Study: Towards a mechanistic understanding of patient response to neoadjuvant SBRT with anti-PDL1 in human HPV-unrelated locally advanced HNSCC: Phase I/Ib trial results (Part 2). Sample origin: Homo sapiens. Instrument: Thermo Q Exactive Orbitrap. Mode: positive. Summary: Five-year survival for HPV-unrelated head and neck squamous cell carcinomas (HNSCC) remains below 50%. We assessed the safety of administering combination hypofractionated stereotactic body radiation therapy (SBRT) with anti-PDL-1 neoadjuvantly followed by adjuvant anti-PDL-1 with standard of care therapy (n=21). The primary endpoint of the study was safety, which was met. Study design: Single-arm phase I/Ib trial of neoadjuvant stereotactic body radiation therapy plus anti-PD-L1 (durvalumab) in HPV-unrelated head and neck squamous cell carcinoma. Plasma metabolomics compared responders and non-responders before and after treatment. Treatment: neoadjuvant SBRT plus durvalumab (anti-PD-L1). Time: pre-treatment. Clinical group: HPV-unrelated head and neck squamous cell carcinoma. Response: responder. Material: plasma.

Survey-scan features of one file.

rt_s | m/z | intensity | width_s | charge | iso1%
114 | 318.300 | 9.2e4 | 1 | - | -
114 | 264.268 | 8.6e4 | 2 | - | -
114 | 305.159 | 8.5e4 | 2 | - | -
114 | 271.274 | 7.6e4 | 1 | - | -
114 | 108.067 | 4.6e4 | 4 | - | -
114 | 295.149 | 3.5e4 | 3 | - | -
114 | 509.346 | 3.3e4 | 2 | - | -
115 | 290.268 | 2.4e5 | 1 | - | -
115 | 285.289 | 1.1e5 | 1 | - | -
115 | 285.169 | 4.5e4 | 2 | - | -
115 | 240.232 | 3.7e4 | 2 | - | -
115 | 179.106 | 2.6e5 | 3 | - | -
115 | 111.044 | 1.7e5 | 3 | - | -
115 | 363.216 | 1.4e5 | 1 | - | -
115 | 112.519 | 1.2e5 | 2 | - | -
115 | 98.079 | 6.4e4 | 8 | - | -
115 | 161.096 | 6.2e4 | 3 | - | -
115 | 149.060 | 3.9e4 | 1 | - | -
115 | 417.105 | 4.2e5 | 2 | - | -
115 | 743.345 | 3.6e5 | 1 | - | -
115 | 183.078 | 2.6e5 | 2 | - | -
115 | 412.290 | 1.8e5 | 2 | - | -
115 | 419.099 | 1.5e5 | 1 | - | -
115 | 456.316 | 1.5e5 | 2 | - | -
115 | 544.368 | 1.0e5 | 2 | - | -
115 | 69.070 | 1.0e5 | 2 | - | -
115 | 263.185 | 9.7e4 | 1 | - | -
115 | 272.258 | 8.5e4 | 2 | - | -
115 | 288.640 | 5.9e4 | 1 | - | -
115 | 716.521 | 4.2e4 | 3 | - | -
115 | 177.951 | 4.0e4 | 4 | - | -
116 | 368.279 | 2.2e5 | 2 | - | -
116 | 121.966 | 1.2e5 | 35 | - | -
116 | 399.141 | 9.8e4 | 2 | - | -
116 | 701.558 | 4.0e5 | 7 | 1 | 47
116 | 381.166 | 3.9e5 | 1 | - | -
116 | 784.584 | 3.9e5 | 4 | 1 | 45
116 | 291.179 | 3.6e5 | 1 | - | -
116 | 810.599 | 2.8e5 | 4 | 1 | 50
116 | 129.127 | 2.5e5 | 2 | - | -
116 | 731.605 | 2.1e5 | 4 | 1 | 38
116 | 904.516 | 2.1e5 | 2 | 1 | 51
116 | 142.123 | 1.9e5 | 2 | - | -
116 | 398.194 | 1.7e5 | 1 | - | -
116 | 811.667 | 1.6e5 | 4 | 1 | 47
116 | 729.590 | 1.6e5 | 2 | - | -
116 | 125.000 | 1.5e5 | 1 | - | -
116 | 257.226 | 1.3e5 | 1 | - | -
116 | 809.587 | 1.3e5 | 7 | - | -
116 | 675.543 | 1.3e5 | 4 | 1 | 38
116 | 219.159 | 1.3e5 | 2 | - | -
116 | 510.355 | 1.3e5 | 3 | - | -
116 | 310.154 | 1.2e5 | 3 | - | -
116 | 537.807 | 1.1e5 | 2 | 2 | 85
116 | 267.135 | 1.1e5 | 1 | - | -
116 | 313.162 | 1.1e5 | 1 | - | -
116 | 732.552 | 1.0e5 | 2 | 1 | 37
116 | 200.164 | 1.0e5 | 1 | - | -
116 | 442.300 | 1.0e5 | 1 | - | -
116 | 508.340 | 1.0e5 | 1 | - | -
116 | 368.264 | 9.5e4 | 1 | - | -
116 | 813.682 | 9.4e4 | 7 | - | -
116 | 882.533 | 8.8e4 | 1 | - | -
116 | 131.962 | 8.8e4 | 4 | - | -
116 | 768.589 | 7.9e4 | 3 | - | -
116 | 113.517 | 7.5e4 | 4 | - | -
116 | 129.958 | 7.1e4 | 4 | - | -
116 | 136.112 | 6.4e4 | 8 | - | -
116 | 479.332 | 6.0e4 | 5 | - | -
116 | 133.960 | 5.8e4 | 3 | - | -
116 | 311.152 | 5.5e4 | 2 | - | -
116 | 486.328 | 5.1e4 | 2 | - | -
116 | 194.154 | 4.8e4 | 2 | - | -
116 | 227.127 | 4.5e4 | 2 | - | -
116 | 377.377 | 4.0e4 | 2 | - | -
116 | 181.122 | 3.9e4 | 4 | - | -
116 | 768.553 | 3.3e4 | 2 | - | -
116 | 244.190 | 3.8e5 | 1 | - | -
116 | 158.998 | 3.8e5 | 3 | - | -
116 | 544.336 | 3.6e5 | 3 | 1 | 27
116 | 512.334 | 3.5e5 | 2 | 1 | 37
116 | 255.206 | 1.9e5 | 1 | - | -
116 | 290.139 | 1.8e5 | 2 | 2 | 40
116 | 186.131 | 1.7e5 | 4 | - | -
116 | 155.107 | 1.7e5 | 2 | - | -
116 | 160.996 | 1.5e5 | 5 | - | -
116 | 223.132 | 1.4e5 | 2 | - | -
116 | 785.652 | 1.1e5 | 5 | 1 | 61
116 | 137.096 | 1.1e5 | 2 | - | -
116 | 289.641 | 8.8e4 | 2 | - | -
116 | 466.329 | 8.6e4 | 7 | - | -
116 | 466.315 | 7.8e4 | 1 | - | -
116 | 734.568 | 7.8e4 | 2 | - | -
116 | 235.132 | 6.6e4 | 2 | - | -
116 | 123.964 | 5.9e4 | 5 | - | -
116 | 537.307 | 5.6e4 | 3 | - | -
116 | 834.598 | 3.9e4 | 1 | - | -
117 | 239.117 | 3.2e5 | 3 | - | -
117 | 536.269 | 1.8e5 | 2 | - | -
117 | 541.224 | 8.3e4 | 1 | - | -
117 | 347.206 | 6.5e4 | 1 | - | -
117 | 362.217 | 6.2e4 | 2 | - | -
117 | 211.132 | 6.1e4 | 3 | - | -
117 | 558.260 | 5.3e4 | 5 | - | -
117 | 584.277 | 3.0e4 | 2 | - | -
117 | 193.086 | 4.8e4 | 2 | - | -
117 | 310.654 | 3.3e4 | 4 | - | -
117 | 211.096 | 2.2e5 | 2 | - | -
118 | 91.006 | 1.4e5 | 1 | - | -
118 | 476.145 | 1.0e5 | 1 | - | -
118 | 111.044 | 8.7e4 | 1 | - | -
118 | 177.091 | 7.4e4 | 2 | - | -
118 | 240.121 | 5.3e4 | 3 | - | -
118 | 269.258 | 4.3e5 | 2 | - | -
118 | 273.169 | 2.9e5 | 1 | - | -
118 | 808.584 | 2.5e5 | 2 | - | -
118 | 914.559 | 2.0e5 | 2 | 1 | 59
118 | 370.295 | 1.8e5 | 2 | - | -
118 | 475.146 | 1.4e5 | 2 | - | -
118 | 302.305 | 1.3e5 | 1 | - | -
118 | 457.182 | 1.2e5 | 1 | - | -
118 | 470.332 | 1.2e5 | 1 | - | -
118 | 292.175 | 1.1e5 | 1 | - | -
118 | 258.590 | 1.0e5 | 1 | 2 | 50
118 | 812.614 | 9.8e4 | 5 | - | -
118 | 940.575 | 9.5e4 | 1 | - | -
118 | 936.542 | 9.5e4 | 2 | - | -
118 | 558.384 | 9.4e4 | 2 | - | -
118 | 514.358 | 9.4e4 | 1 | - | -
118 | 756.554 | 8.8e4 | 2 | 1 | 46
118 | 426.306 | 8.5e4 | 1 | - | -
118 | 238.576 | 7.5e4 | 2 | - | -
118 | 789.617 | 6.9e4 | 2 | - | -
118 | 780.550 | 5.6e4 | 2 | - | -
118 | 689.558 | 4.7e4 | 7 | 1 | 51
118 | 148.987 | 4.5e4 | 5 | - | -
118 | 742.573 | 4.1e4 | 2 | - | -
118 | 151.076 | 3.7e4 | 2 | - | -
118 | 223.144 | 3.6e4 | 1 | - | -
118 | 796.584 | 3.3e4 | 3 | - | -
118 | 750.542 | 3.2e4 | 4 | - | -
118 | 354.932 | 3.1e4 | 3 | - | -
118 | 135.117 | 2.7e4 | 1 | - | -
118 | 773.652 | 2.0e4 | 4 | - | -
118 | 233.914 | 1.8e4 | 4 | - | -
118 | 257.174 | 2.4e5 | 2 | - | -
118 | 275.185 | 2.3e5 | 2 | - | -
118 | 275.148 | 1.9e5 | 1 | - | -
118 | 129.091 | 1.6e5 | 1 | - | -
118 | 343.787 | 4.7e4 | 3 | - | -
118 | 186.009 | 3.7e4 | 2 | - | -
118 | 540.366 | 3.6e4 | 2 | - | -
118 | 408.247 | 3.2e4 | 4 | - | -
118 | 769.592 | 3.0e4 | 3 | - | -
118 | 338.341 | 2.8e4 | 5 | - | -
119 | 214.180 | 8.0e4 | 2 | - | -
119 | 193.122 | 6.2e4 | 1 | - | -
119 | 205.122 | 5.2e4 | 4 | - | -
119 | 594.311 | 4.8e4 | 1 | - | -
119 | 511.358 | 4.5e4 | 2 | - | -
119 | 227.164 | 3.6e4 | 1 | - | -
120 | 564.300 | 3.1e5 | 2 | 1 | 32
120 | 304.299 | 2.0e5 | 2 | 1 | 26
120 | 569.256 | 1.6e5 | 2 | 1 | 21
120 | 547.274 | 1.2e5 | 2 | 1 | 36
120 | 258.279 | 5.6e4 | 2 | - | -
120 | 217.122 | 2.0e4 | 2 | - | -
120 | 156.138 | 5.0e4 | 2 | - | -
120 | 398.326 | 3.6e4 | 2 | - | -
120 | 277.128 | 2.1e4 | 1 | - | -
120 | 144.941 | 1.9e4 | 2 | - | -
120 | 183.020 | 1.7e4 | 2 | - | -
120 | 746.603 | 1.1e4 | 5 | - | -
120 | 723.541 | 1.0e4 | 5 | - | -
121 | 480.344 | 2.5e5 | 3 | 1 | 31
121 | 424.341 | 2.0e5 | 1 | 1 | 27
121 | 331.247 | 1.3e5 | 1 | - | -
121 | 403.232 | 6.1e4 | 1 | - | -
121 | 420.259 | 4.9e4 | 1 | - | -
121 | 360.253 | 3.4e4 | 1 | - | -
121 | 353.229 | 2.7e4 | 2 | - | -
121 | 225.196 | 2.5e4 | 1 | - | -
121 | 764.521 | 2.5e4 | 2 | - | -
121 | 301.216 | 2.2e4 | 1 | - | -
121 | 796.618 | 1.9e4 | 4 | - | -
121 | 733.614 | 1.7e4 | 3 | - | -
121 | 145.030 | 1.6e4 | 2 | - | -
121 | 136.076 | 1.4e4 | 2 | - | -
121 | 502.292 | 1.3e4 | 2 | - | -
121 | 397.324 | 1.3e4 | 2 | - | -
121 | 82.998 | 1.3e4 | 2 | - | -
121 | 744.587 | 1.3e4 | 4 | - | -
121 | 69.069 | 9.6e3 | 1 | - | -
121 | 391.283 | 9.4e3 | 3 | - | -
121 | 84.057 | 3.1e5 | 2 | - | -
121 | 313.237 | 2.2e5 | 2 | 1 | 20
121 | 429.247 | 1.6e5 | 1 | - | -
121 | 492.316 | 1.2e5 | 1 | - | -
121 | 295.226 | 9.0e4 | 2 | 1 | 14
121 | 256.299 | 7.0e4 | 1 | - | -
